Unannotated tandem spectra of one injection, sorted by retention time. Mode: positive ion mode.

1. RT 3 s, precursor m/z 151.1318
peak_mz: [135.1042, 134.0961, 136.1095, 151.1331, 114.9367, 132.0029, 94.0765, 120.0817, 106.0641, 130.9646, 137.1115, 148.1134]
I: [100, 57, 28, 26, 12, 11, 10, 9, 7, 6, 6, 5]

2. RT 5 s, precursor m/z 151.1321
peak_mz: [135.1037, 134.0957, 151.1304, 120.0828, 121.0847, 110.0065, 107.0759, 136.1056, 149.1184]
I: [100, 46, 35, 16, 6, 6, 6, 5, 4]

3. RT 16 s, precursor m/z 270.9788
peak_mz: [165.0125, 135.0030, 203.0515, 104.9931, 225.0340, 207.0251, 212.0442, 98.9739, 162.9892, 140.1410, 166.0160, 160.9806, 204.0515, 116.9921]
I: [100, 77, 59, 51, 51, 11, 9, 9, 8, 7, 7, 7, 7, 7]

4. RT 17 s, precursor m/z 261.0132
peak_mz: [229.0336, 203.0501, 98.9874, 200.0405, 142.9514, 244.0619, 171.0372, 163.0577, 107.0499, 128.1059, 146.0591, 145.0531, 164.9309, 147.0927]
I: [100, 54, 18, 17, 16, 16, 16, 16, 15, 15, 15, 14, 14, 14]

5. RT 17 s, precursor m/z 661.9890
peak_mz: [659.9839, 480.9881, 180.9043, 203.0515, 299.8145, 246.9463, 298.8222, 478.8213, 478.8504, 219.0269, 226.9465, 164.9274, 424.8781, 364.9796]
I: [100, 18, 17, 16, 15, 15, 14, 14, 12, 12, 12, 11, 11, 11]

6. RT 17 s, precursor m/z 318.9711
peak_mz: [203.0520, 152.0751, 98.9779, 202.8719, 274.9770, 138.9035, 233.9828, 278.9647, 280.0960, 154.9625, 261.0568, 142.9471, 237.1626, 317.0490]
I: [100, 17, 17, 14, 12, 12, 11, 11, 11, 11, 11, 10, 10, 10]

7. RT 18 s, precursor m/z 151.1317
peak_mz: [135.1048, 134.0961, 151.1299, 136.1050, 120.0789, 106.0660, 118.0644, 148.1171, 107.0911]
I: [100, 29, 21, 10, 9, 6, 6, 5, 4]

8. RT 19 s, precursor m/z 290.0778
peak_mz: [200.0425, 209.0480, 191.0392, 203.0500, 98.9745, 158.9964, 143.0156, 164.0329, 219.0143, 201.0067, 155.0248, 245.0577, 152.0161, 272.0639]
I: [100, 56, 42, 26, 18, 18, 15, 15, 14, 13, 13, 12, 12, 12]

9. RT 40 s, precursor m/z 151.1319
peak_mz: [135.1043, 134.0995, 151.1295, 136.1071, 120.0804, 103.0521, 137.0274, 110.0857, 128.9859, 119.0674, 122.0963, 132.0054, 131.9296, 127.0382]
I: [100, 33, 26, 15, 10, 6, 6, 6, 6, 6, 6, 5, 5, 4]

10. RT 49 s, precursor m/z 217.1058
peak_mz: [217.1046, 171.0778, 149.0106, 192.9964, 102.9895, 134.9388, 204.0585, 129.0175, 100.9916, 174.9915, 137.1393, 177.0087, 165.0153, 178.0215]
I: [100, 11, 11, 11, 10, 10, 10, 9, 9, 9, 8, 8, 8, 8]

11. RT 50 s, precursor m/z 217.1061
peak_mz: [217.1045, 173.9637, 211.0340, 174.9894, 128.9656, 118.9241, 131.0042, 136.9296, 179.9252, 134.0986, 173.0985, 165.0051, 179.0826, 170.1186]
I: [100, 11, 11, 10, 10, 10, 9, 9, 9, 8, 8, 7, 7, 7]

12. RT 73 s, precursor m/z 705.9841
peak_mz: [644.0052, 645.0141, 705.9797, 537.6149, 687.9948, 440.3045, 359.1856, 614.3904, 617.5317, 602.0184, 415.9905, 651.5787, 534.1091, 622.0206]
I: [100, 32, 17, 13, 12, 11, 9, 9, 9, 9, 8, 8, 8, 8]

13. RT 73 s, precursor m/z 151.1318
peak_mz: [135.1043, 134.0972, 136.1055, 151.1298, 120.0779, 93.0695, 106.9882, 110.9728, 128.0203, 140.9857, 103.0582, 119.0130, 112.9544, 128.9859]
I: [100, 45, 29, 28, 19, 11, 11, 11, 11, 10, 10, 10, 10, 9]

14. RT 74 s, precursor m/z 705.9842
peak_mz: [644.0068, 705.9824, 645.0056, 646.0178, 545.8879, 347.9743, 373.0806, 448.3589, 500.4154, 425.2350, 602.0195, 475.9340, 488.8589, 459.9712]
I: [100, 47, 40, 24, 23, 21, 20, 20, 20, 20, 18, 18, 18, 17]

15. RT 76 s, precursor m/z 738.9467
peak_mz: [644.0082, 645.0102, 441.2947, 617.8680, 496.8912, 115.0457, 386.0496, 453.2012, 474.9099, 646.0103, 447.9586, 471.9998, 517.6252, 671.3867]
I: [100, 33, 14, 13, 13, 12, 11, 11, 11, 11, 11, 11, 9, 9]

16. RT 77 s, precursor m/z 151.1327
peak_mz: [135.1048, 134.0966, 151.1316, 136.1078, 120.0789, 129.0198, 107.0849, 132.0024, 118.0640, 131.0031, 132.0804, 116.9336, 116.9874, 110.9707]
I: [100, 98, 47, 29, 28, 17, 16, 15, 15, 13, 12, 11, 11, 10]

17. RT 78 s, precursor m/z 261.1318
peak_mz: [261.1302, 149.0130, 183.9813, 144.0911, 139.0100, 172.9964, 237.9140, 243.0587, 245.0267, 171.9300, 100.9917, 132.0004, 216.0120, 236.9485]
I: [100, 27, 18, 17, 17, 16, 15, 15, 15, 15, 14, 14, 14, 14]

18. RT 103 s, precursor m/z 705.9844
peak_mz: [644.0067, 645.0041, 602.0012, 646.0059, 641.5033, 622.8892, 611.9655, 461.3250, 478.9822, 581.4767, 206.9656, 330.9762, 422.3588, 517.8470]
I: [100, 26, 21, 19, 14, 12, 11, 11, 11, 11, 11, 10, 10, 10]

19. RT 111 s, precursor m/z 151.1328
peak_mz: [135.1039, 120.0810, 136.1078, 134.0961, 151.1298, 137.1066, 110.9779, 87.0084, 122.0214, 132.0023, 122.0940, 134.9525, 118.0596]
I: [100, 57, 53, 37, 36, 17, 15, 15, 14, 14, 13, 13, 6]

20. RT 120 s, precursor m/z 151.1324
peak_mz: [135.1041, 134.0962, 151.1307, 136.1076, 128.0226, 110.0106, 115.0518, 119.0717, 107.0788, 120.0772, 131.9959, 108.0758, 110.9687, 134.8209]
I: [100, 33, 28, 22, 10, 9, 8, 8, 8, 6, 6, 6, 6, 5]

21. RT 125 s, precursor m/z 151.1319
peak_mz: [135.1044, 134.0967, 151.1327, 120.0822, 136.1047, 90.9904, 134.9480, 137.1183, 115.0518, 104.0106, 112.9925, 106.0659, 132.0036, 135.0775]
I: [100, 77, 29, 25, 22, 17, 15, 15, 13, 13, 13, 12, 11, 10]

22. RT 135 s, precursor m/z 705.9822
peak_mz: [644.0093, 705.9854, 298.0510, 602.0228, 599.9684, 622.0388, 595.3463, 409.9565, 615.8960, 255.9304, 343.9950, 273.9187, 294.0003, 407.9120]
I: [100, 27, 17, 14, 12, 12, 12, 12, 11, 10, 10, 10, 10, 10]

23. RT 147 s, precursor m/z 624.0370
peak_mz: [622.0294, 540.0060, 413.9740]
I: [100, 11, 4]

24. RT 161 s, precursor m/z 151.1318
peak_mz: [135.1046, 134.0964, 151.1294, 136.1073, 120.0806, 132.0031, 132.0210, 120.0401, 121.0255, 114.9920, 118.9241, 119.0717, 136.1413, 117.0563]
I: [100, 58, 28, 20, 13, 8, 7, 7, 6, 6, 5, 5, 5, 5]

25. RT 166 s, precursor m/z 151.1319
peak_mz: [135.1041, 134.0970, 151.1313, 136.1069, 120.0818, 132.0050, 121.0895, 110.9771, 135.1446, 110.0127, 137.1090, 145.0315, 131.0008, 149.0568]
I: [100, 42, 31, 21, 15, 9, 9, 8, 8, 7, 7, 6, 6, 6]

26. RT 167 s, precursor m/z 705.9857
peak_mz: [644.0071, 705.9775, 645.0015, 631.0469, 238.8420, 556.4377, 531.9357, 360.9870, 453.9854, 603.0349, 430.8760, 439.4739, 602.0247, 644.2031]
I: [100, 36, 27, 17, 15, 14, 13, 12, 12, 12, 12, 12, 12, 12]

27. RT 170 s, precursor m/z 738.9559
peak_mz: [644.0080, 645.0051, 622.0236, 479.1524, 641.0048, 352.0253, 290.1265, 371.9630, 474.7973, 273.0268, 400.8964, 475.9950, 563.7098, 574.2055]
I: [100, 19, 14, 12, 11, 10, 10, 9, 9, 9, 9, 8, 8, 8]

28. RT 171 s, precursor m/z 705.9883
peak_mz: [644.0058, 645.0062, 622.0374, 270.0131, 299.0001, 165.9293, 507.9498, 497.9790, 535.4163, 609.5216, 686.9724, 288.9853, 437.9692, 564.0171]
I: [100, 32, 17, 16, 15, 14, 13, 13, 12, 12, 12, 12, 12, 12]

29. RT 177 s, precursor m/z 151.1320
peak_mz: [135.1053, 134.0956, 149.1191, 151.1318, 120.0794, 136.1091, 122.0942, 137.1079, 104.0080, 132.9007, 108.0780, 116.9294, 134.9389, 118.9654]
I: [100, 24, 16, 15, 11, 10, 7, 7, 6, 6, 6, 6, 5, 4]

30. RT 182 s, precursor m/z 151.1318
peak_mz: [135.1033, 134.0961, 136.1057, 151.1320, 132.0051, 148.1117, 119.0653, 111.9794, 129.0312, 142.0298, 110.9771, 134.9458, 149.0126, 120.0816]
I: [100, 34, 22, 20, 16, 10, 8, 8, 8, 7, 7, 7, 7, 6]

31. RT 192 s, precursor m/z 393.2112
peak_mz: [393.2083, 349.0001, 330.9958, 296.9377, 244.0311, 230.9245, 150.0231, 347.1770, 236.0699, 312.8922, 210.9973, 348.6618, 211.1353, 216.9790]
I: [100, 24, 18, 15, 15, 14, 13, 13, 13, 13, 12, 12, 12, 12]

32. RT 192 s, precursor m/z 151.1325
peak_mz: [135.1037, 136.1055, 151.1305, 134.0969, 120.0794, 133.9835, 117.9517, 112.0089, 134.9458, 132.9695, 106.0640, 119.0132, 132.0806, 132.9993]
I: [100, 23, 21, 20, 13, 11, 8, 7, 7, 7, 6, 6, 5, 5]

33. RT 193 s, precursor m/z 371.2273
peak_mz: [339.0021, 300.9927, 287.9579, 348.9967, 349.9525, 191.1028, 176.9924, 276.9344, 285.9385, 136.9483, 115.0342, 105.9861, 115.9566, 250.9375]
I: [100, 62, 58, 58, 57, 57, 52, 52, 52, 51, 50, 49, 49, 49]

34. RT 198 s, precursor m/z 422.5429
peak_mz: [377.0163, 360.9343, 130.9996, 239.0544, 166.0755, 342.9513, 290.1334, 331.2336, 312.9554, 179.8772, 379.1637, 210.9791, 157.0083, 365.1320]
I: [100, 79, 76, 73, 59, 59, 56, 56, 55, 52, 52, 51, 49, 49]

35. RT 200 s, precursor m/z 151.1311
peak_mz: [135.1030, 134.0959, 151.1329, 136.1078, 122.0237, 132.0028, 120.0553, 136.0739, 105.0375, 94.0821, 128.9859, 120.0800, 110.0085, 119.0782]
I: [100, 66, 52, 20, 16, 16, 11, 11, 10, 10, 9, 9, 8, 8]

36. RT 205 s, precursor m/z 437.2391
peak_mz: [437.2337, 202.9543, 229.9518, 294.9671, 387.2359, 325.9848, 398.9387, 286.0867, 362.9716, 364.9953, 218.9476, 354.9479, 222.8788, 353.0084]
I: [100, 11, 11, 11, 10, 9, 9, 9, 9, 9, 9, 8, 7, 7]

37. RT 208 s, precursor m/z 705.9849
peak_mz: [644.0056, 645.0197, 705.9821, 582.0392, 602.0387, 391.0004, 249.0086, 622.0233, 585.8236, 516.9918, 572.3378, 426.9812, 499.1389, 329.0459]
I: [100, 31, 23, 16, 16, 13, 12, 12, 12, 12, 12, 11, 11, 10]

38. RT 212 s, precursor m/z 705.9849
peak_mz: [644.0065, 602.0225, 645.0081, 460.9921, 391.7878, 645.0574, 305.9014, 387.3413, 443.0945, 468.0867, 360.3673, 615.9456, 463.8937, 622.0258]
I: [100, 11, 11, 10, 9, 9, 9, 8, 8, 8, 8, 8, 8, 8]

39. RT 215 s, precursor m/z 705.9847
peak_mz: [644.0083, 705.9811, 645.0214, 543.4174, 603.0436, 287.9578, 510.0468, 468.0868, 624.8235, 313.1667, 475.9560, 455.9511, 485.9550, 704.0403]
I: [100, 30, 23, 13, 13, 12, 10, 10, 10, 10, 10, 10, 10, 9]

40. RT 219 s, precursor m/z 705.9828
peak_mz: [644.0059, 705.9779, 456.4311, 582.0049, 644.0838, 348.9923, 702.8522, 485.4898, 622.0468, 398.8428, 224.9661, 303.9031, 640.6470, 457.9673]
I: [100, 21, 15, 14, 13, 13, 13, 12, 12, 12, 12, 11, 11, 11]

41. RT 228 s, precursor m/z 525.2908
peak_mz: [525.2866, 194.0107, 451.8596, 379.1289, 321.9048, 205.9250, 361.0403, 144.0793, 297.9894, 211.0977, 354.9553, 404.7912, 211.0167, 484.0049]
I: [100, 11, 11, 11, 10, 10, 10, 9, 9, 8, 8, 8, 8, 7]

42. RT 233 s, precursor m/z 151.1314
peak_mz: [135.1044, 134.0959, 120.0820, 151.1320, 136.1107, 132.0005, 97.0628, 122.0062, 122.9974, 122.0898, 119.0718, 128.9860, 94.0710, 110.0065]
I: [100, 27, 20, 16, 10, 7, 6, 5, 5, 5, 5, 5, 4, 4]

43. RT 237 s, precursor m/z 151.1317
peak_mz: [135.1045, 134.0965, 120.0806, 151.1308, 136.1072, 128.9792, 111.0086, 123.0128, 110.9742, 133.0108, 107.0727, 123.1011]
I: [100, 26, 17, 16, 11, 7, 7, 6, 6, 6, 5, 5]

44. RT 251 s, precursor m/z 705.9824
peak_mz: [644.0095, 705.9836, 376.8730, 429.3781, 596.9940, 283.9832, 496.4083, 254.9795, 594.9534, 645.0064, 661.0266, 550.4827, 450.9167, 546.9724]
I: [100, 19, 16, 16, 16, 15, 14, 14, 13, 13, 13, 12, 11, 11]

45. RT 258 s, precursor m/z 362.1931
peak_mz: [362.1897, 232.9643, 330.1047, 173.0620, 359.1823, 340.0901, 320.0116, 360.1787, 251.9221, 360.3174, 153.0486, 243.0962, 312.9380, 163.0769]
I: [100, 13, 12, 11, 10, 10, 10, 10, 10, 10, 9, 9, 9, 9]

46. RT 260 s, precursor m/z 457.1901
peak_mz: [457.1888, 406.2164, 454.1705, 264.9812, 230.1177, 406.7168, 371.1653, 339.2150, 321.9705, 407.7275, 454.6773, 332.9710, 350.9845, 378.9662]
I: [100, 64, 58, 45, 42, 42, 42, 39, 37, 37, 37, 36, 36, 36]

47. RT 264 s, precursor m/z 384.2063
peak_mz: [384.2029, 351.0180, 166.0935, 329.0099, 295.1855, 280.0063, 285.1650, 323.9648, 182.0538, 211.9921, 316.0154, 317.2081, 134.0940, 245.0705]
I: [100, 11, 10, 9, 9, 9, 9, 9, 8, 8, 8, 8, 8, 8]

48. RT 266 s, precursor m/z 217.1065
peak_mz: [217.1048, 131.0009, 158.9043, 160.9555, 193.0053, 185.0738, 118.9199, 193.9332, 156.1790, 146.9964, 214.9114, 168.9191, 136.9344, 177.0096]
I: [100, 88, 62, 58, 53, 51, 47, 47, 46, 45, 45, 43, 42, 39]

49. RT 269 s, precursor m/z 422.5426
peak_mz: [377.0160, 131.0028, 271.9921, 410.0293, 150.0206, 166.0909, 313.1950, 376.6954, 285.9284, 270.9789, 185.9547, 215.0864, 347.1844, 314.2172]
I: [100, 81, 72, 59, 57, 53, 53, 52, 48, 46, 45, 45, 45, 44]

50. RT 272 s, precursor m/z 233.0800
peak_mz: [233.0779, 215.1247, 210.9590, 126.1002, 131.0006, 196.9910, 101.9802, 194.0191, 202.9969, 149.9353, 176.9770, 121.9601, 149.0521, 192.9809]
I: [100, 16, 15, 12, 11, 11, 11, 11, 10, 10, 10, 9, 9, 9]

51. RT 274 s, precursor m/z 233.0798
peak_mz: [233.0773, 192.9874, 112.9990, 113.9636, 195.1545, 137.0299, 142.0109, 119.9617, 225.0619, 216.1239, 185.0196, 146.9385, 109.0256, 132.9626]
I: [100, 11, 11, 11, 11, 10, 10, 10, 9, 9, 9, 9, 8, 8]

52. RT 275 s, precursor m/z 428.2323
peak_mz: [428.2285, 425.7223, 418.2387, 425.2315, 233.0768, 341.0929, 256.9952, 296.8843, 120.0445, 192.9589, 347.0028, 298.1648, 385.9603, 395.2109]
I: [100, 13, 11, 9, 8, 8, 8, 7, 7, 7, 7, 7, 7, 6]

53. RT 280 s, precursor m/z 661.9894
peak_mz: [659.9770, 612.2758, 611.2744, 578.5155, 498.9168, 659.7302, 627.1591, 618.2151, 517.9564, 234.9216, 286.0058, 660.1060, 659.2575, 156.9036]
I: [100, 36, 27, 21, 20, 19, 18, 18, 18, 17, 17, 17, 16, 16]

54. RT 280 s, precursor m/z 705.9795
peak_mz: [644.0088, 184.0779, 409.9770, 523.9979, 393.3101, 394.9893, 483.8911, 637.9907, 194.0163, 302.9813, 401.1677, 615.5064, 259.9130, 581.0649]
I: [100, 25, 15, 15, 14, 12, 12, 12, 12, 12, 12, 12, 11, 11]

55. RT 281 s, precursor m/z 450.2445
peak_mz: [450.2411, 447.2413, 377.0122, 232.9431, 174.0714, 401.4946, 245.0083, 447.7314, 254.1349, 359.2451, 265.0266, 369.2316, 323.2202, 140.9953]
I: [100, 17, 11, 11, 10, 10, 10, 10, 10, 10, 10, 10, 10, 9]

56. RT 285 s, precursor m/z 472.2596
peak_mz: [472.2547, 461.2634, 276.1601, 373.2581, 470.7434, 166.0859, 188.0941, 228.9540, 231.1485, 378.9858, 469.2487, 254.1383, 341.2364, 358.9562]
I: [100, 13, 11, 10, 9, 9, 9, 9, 9, 9, 8, 8, 8, 8]

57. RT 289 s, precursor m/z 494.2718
peak_mz: [494.2666, 483.2735, 188.1048, 287.0501, 448.4606, 470.1819, 472.0091, 254.1413, 440.5097, 327.2327, 460.9326, 323.2130, 426.9116, 308.9934]
I: [100, 15, 11, 10, 10, 9, 9, 9, 9, 8, 8, 8, 8, 7]

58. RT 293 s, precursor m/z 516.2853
peak_mz: [516.2805, 267.9634, 514.7816, 254.1430, 505.8083, 513.2691, 196.0646, 483.2651, 221.1114, 513.7984, 506.2828, 280.8628, 282.1416, 440.1963]
I: [100, 7, 7, 7, 6, 6, 6, 6, 6, 6, 5, 5, 5, 5]

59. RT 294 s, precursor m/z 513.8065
peak_mz: [233.0676, 144.0769, 275.3007, 381.4186, 491.7546, 232.1297, 240.1079, 299.0932, 102.9956, 254.1444, 505.3033, 384.9871, 511.2926, 385.0769]
I: [100, 72, 71, 68, 67, 64, 64, 64, 59, 59, 59, 57, 56, 54]

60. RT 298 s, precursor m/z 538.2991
peak_mz: [538.2961, 178.1199, 535.8245, 188.0994, 527.2998, 260.9825, 220.9724, 133.0865, 535.2859, 244.0529, 298.1647, 305.1259, 449.0213, 404.9354]
I: [100, 12, 9, 9, 9, 8, 8, 7, 7, 7, 7, 7, 7, 7]

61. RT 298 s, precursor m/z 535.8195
peak_mz: [177.1094, 303.9590, 345.0555, 424.4971, 135.0059, 259.9387, 260.9761, 336.1124, 367.9669, 403.0713, 527.7859, 431.5294, 467.2865, 343.2132]
I: [100, 97, 97, 96, 91, 91, 89, 87, 87, 86, 86, 84, 81, 80]

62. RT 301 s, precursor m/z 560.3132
peak_mz: [560.3063, 557.8353, 140.1411, 241.9186, 396.8964, 221.0375, 298.1613, 168.0073, 146.9892, 420.7904, 510.9869, 413.1869, 549.8248, 484.5175]
I: [100, 16, 15, 14, 12, 12, 11, 10, 10, 10, 10, 9, 9, 9]

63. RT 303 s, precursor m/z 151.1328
peak_mz: [135.1036, 134.0969, 120.0798, 136.1062, 151.1304, 132.0028, 121.0879, 133.0889, 110.0128, 127.9912, 148.1181, 103.0583, 108.0738, 137.1091]
I: [100, 43, 37, 28, 28, 10, 8, 7, 6, 6, 6, 6, 6, 5]

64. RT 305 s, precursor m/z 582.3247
peak_mz: [582.3211, 579.8474, 580.3425, 361.9826, 275.9550, 366.2662, 330.9731, 390.9771, 203.0280, 407.9526, 444.0253, 455.4627, 196.0898, 325.1803]
I: [100, 18, 13, 9, 9, 8, 8, 8, 8, 8, 8, 8, 8, 7]

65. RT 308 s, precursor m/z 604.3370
peak_mz: [604.3357, 197.1029, 399.9532, 438.9701, 601.8594, 364.1634, 602.5118, 602.3447, 365.2998, 211.9894, 289.9372, 386.7585, 387.1304, 550.0072]
I: [100, 21, 19, 18, 18, 17, 17, 17, 15, 15, 14, 14, 14, 14]

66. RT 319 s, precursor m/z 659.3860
peak_mz: [492.1038, 130.9964, 620.7615, 640.2754, 452.4397, 311.1593, 396.9499, 532.5106, 337.2787, 535.4631, 366.1446, 456.9806, 410.9046, 540.0689]
I: [100, 90, 90, 88, 79, 78, 77, 75, 74, 74, 73, 73, 72, 72]

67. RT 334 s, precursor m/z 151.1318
peak_mz: [135.1040, 134.0962, 151.1312, 136.1077, 132.0060, 120.0784, 106.0661, 138.0592, 122.0590, 104.0081, 107.0851, 122.0975, 118.0620, 115.0540]
I: [100, 57, 19, 13, 11, 10, 6, 6, 5, 5, 5, 5, 5, 4]

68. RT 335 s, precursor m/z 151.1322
peak_mz: [135.1041, 134.0967, 151.1295, 120.0824, 136.1082, 135.0083, 94.0784, 105.8633, 149.1226, 107.0718]
I: [100, 34, 21, 9, 5, 5, 5, 4, 4, 4]

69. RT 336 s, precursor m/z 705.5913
peak_mz: [644.0105, 622.0296, 531.9184, 544.4531, 359.0618, 602.0428, 434.9140, 424.9609, 609.8763, 527.8823, 572.9814, 184.0726, 225.2561, 310.9908]
I: [100, 17, 15, 15, 14, 14, 14, 13, 12, 12, 12, 11, 11, 11]

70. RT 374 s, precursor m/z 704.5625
peak_mz: [644.0098, 555.5332, 645.0140, 232.1269, 414.9691, 435.9689, 518.0203, 563.5756, 548.9576, 271.1495, 311.9638, 457.9512, 587.4972, 564.6042]
I: [100, 18, 18, 15, 15, 14, 13, 13, 13, 13, 13, 13, 12, 12]

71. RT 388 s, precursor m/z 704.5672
peak_mz: [644.0121, 155.1041, 563.5283, 645.0101, 317.1985, 552.6287, 443.0533, 602.4825, 590.0807, 645.0634, 284.0573, 184.0741, 602.0186, 361.1920]
I: [100, 14, 14, 12, 12, 12, 11, 11, 11, 10, 10, 10, 10, 9]

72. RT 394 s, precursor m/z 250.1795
peak_mz: [250.1791, 221.0287, 156.9300, 201.0649, 212.0039, 229.0594, 101.9461, 188.0258, 195.0685, 229.9549, 126.9509, 128.9838, 110.9709, 161.9874]
I: [100, 12, 10, 10, 10, 9, 9, 8, 8, 8, 8, 8, 8, 8]

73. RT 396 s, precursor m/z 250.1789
peak_mz: [250.1761, 209.1074, 167.0234, 169.9372, 184.9548, 186.0987, 149.9038, 178.9630, 128.9838, 154.9950, 221.9736, 145.0749, 203.0310, 204.0503]
I: [100, 10, 9, 9, 9, 9, 9, 9, 9, 9, 9, 8, 8, 8]

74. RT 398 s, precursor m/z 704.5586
peak_mz: [644.0093, 115.0349, 563.5422, 676.2183, 363.9317, 184.0693, 701.3139, 144.0962, 446.2385, 312.0623, 365.1781, 622.0219, 503.1761, 614.5397]
I: [100, 13, 12, 12, 11, 11, 11, 10, 10, 10, 10, 10, 10, 10]

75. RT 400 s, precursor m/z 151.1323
peak_mz: [135.1043, 134.0963, 151.1311, 120.0801, 121.0848, 148.1110, 136.1081]
I: [100, 35, 23, 11, 4, 4, 4]

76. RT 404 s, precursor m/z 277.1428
peak_mz: [277.1400, 143.9815, 191.0727, 214.0139, 136.9252, 95.0849, 256.9794, 201.0497, 179.9655, 131.0011, 181.9171, 221.0554, 199.0664, 206.9747]
I: [100, 13, 11, 11, 10, 10, 10, 10, 9, 9, 9, 8, 8, 8]

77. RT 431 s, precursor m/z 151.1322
peak_mz: [135.1046, 134.0961, 120.0804, 151.1306, 136.1073, 115.0519, 132.0029]
I: [100, 38, 21, 17, 16, 5, 4]

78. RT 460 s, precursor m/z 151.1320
peak_mz: [135.1044, 134.0963, 120.0807, 151.1319, 136.1081]
I: [100, 31, 14, 11, 11]

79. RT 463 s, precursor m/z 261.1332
peak_mz: [261.1293, 259.1685, 139.0197, 188.9713, 166.9823, 176.9640, 259.0830, 177.0170, 253.9830, 145.9873, 179.1815, 158.9270, 176.9005, 217.1581]
I: [100, 22, 17, 14, 14, 14, 13, 13, 12, 12, 12, 12, 12, 11]

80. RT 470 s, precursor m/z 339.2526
peak_mz: [339.2500, 337.2727, 337.2372, 209.9776, 226.2131, 239.0056, 253.0704, 221.9441, 337.1308, 318.1031, 256.9922, 240.0004, 270.1314, 238.8825]
I: [100, 28, 12, 9, 8, 8, 8, 8, 7, 7, 7, 7, 7, 6]

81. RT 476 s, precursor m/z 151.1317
peak_mz: [135.1045, 134.0961, 151.1304, 136.1074, 120.0804, 148.1123]
I: [100, 46, 27, 15, 14, 4]

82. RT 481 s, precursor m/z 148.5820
peak_mz: [135.1042, 134.0976, 120.0813, 136.1075, 106.0038, 124.0114]
I: [100, 33, 11, 6, 5, 4]

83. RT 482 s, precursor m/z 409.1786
peak_mz: [409.1747, 254.0630, 194.0069, 212.0130, 236.0513, 256.0619, 213.0175, 214.0105, 238.0508, 169.9738, 387.2112, 222.0107, 255.0616, 143.0922]
I: [100, 36, 33, 33, 29, 27, 25, 20, 19, 16, 16, 16, 15, 14]

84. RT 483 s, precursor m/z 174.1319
peak_mz: [174.1304, 118.0681, 132.0030, 153.9513, 129.1445, 132.0670, 97.9906, 145.0846, 121.0367, 127.0385, 165.0075, 119.9422, 150.0136, 134.9414]
I: [100, 23, 23, 13, 12, 12, 11, 10, 10, 10, 9, 9, 7, 7]

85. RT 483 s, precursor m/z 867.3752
peak_mz: [453.1651, 454.1661, 455.1793, 487.0270, 803.8575, 570.3647, 644.0167, 806.9866, 818.7944, 710.9551, 456.1661, 438.1951, 248.1650, 590.9032]
I: [100, 47, 22, 14, 12, 12, 11, 11, 11, 11, 10, 10, 10, 10]

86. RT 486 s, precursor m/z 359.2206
peak_mz: [359.2194, 357.2039, 201.9323, 262.9283, 330.8937, 311.0646, 164.9466, 179.0723, 357.2616, 135.0060, 331.1182, 183.9548, 163.0809, 302.9677]
I: [100, 12, 11, 11, 10, 10, 10, 9, 9, 8, 8, 8, 8, 8]

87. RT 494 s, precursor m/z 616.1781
peak_mz: [616.1712, 555.1602, 498.1339, 557.1632, 499.1397, 95.0868, 172.1183, 371.1923, 558.1716, 239.0517, 548.4402, 329.1403, 407.3101, 437.5370]
I: [100, 20, 19, 17, 16, 14, 14, 13, 13, 13, 13, 12, 12, 12]

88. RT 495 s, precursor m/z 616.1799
peak_mz: [616.1756, 557.1567, 365.1360, 558.1669, 286.9730, 339.0198, 313.0828, 515.9300, 171.0574, 614.1896, 469.1145, 140.1390, 337.2668, 361.2111]
I: [100, 81, 33, 26, 15, 14, 14, 13, 13, 12, 12, 12, 11, 11]

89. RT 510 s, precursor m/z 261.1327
peak_mz: [261.1298, 234.0777, 160.0278, 208.1474, 186.9305, 229.1107, 112.9251, 116.9618, 231.9905, 259.1663, 203.1389, 228.8789, 200.1602, 155.0744]
I: [100, 15, 14, 13, 11, 11, 11, 11, 11, 11, 10, 10, 10, 9]

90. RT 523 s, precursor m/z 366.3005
peak_mz: [366.2986, 158.9295, 149.1251, 295.8772, 325.1949, 206.9976, 278.9485, 332.0676, 352.3769, 277.1930, 241.9404, 157.0982, 349.1082, 260.9409]
I: [100, 15, 14, 13, 13, 13, 12, 12, 12, 11, 11, 10, 10, 10]

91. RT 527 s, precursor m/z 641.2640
peak_mz: [344.1689, 316.1394, 405.2132, 464.4731, 404.1950, 463.2043, 206.9803, 329.1437, 336.9559, 412.8998, 430.1708, 527.1599, 243.9379, 596.6346]
I: [100, 93, 65, 65, 55, 54, 50, 49, 49, 49, 46, 46, 45, 43]

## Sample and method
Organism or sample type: Lactobacillus fermentum
Acquired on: maXis
Preparation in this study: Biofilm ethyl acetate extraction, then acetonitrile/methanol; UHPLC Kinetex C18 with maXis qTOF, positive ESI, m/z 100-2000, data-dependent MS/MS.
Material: biofilm extract
Dataset: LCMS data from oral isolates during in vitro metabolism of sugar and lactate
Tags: oral bacteria
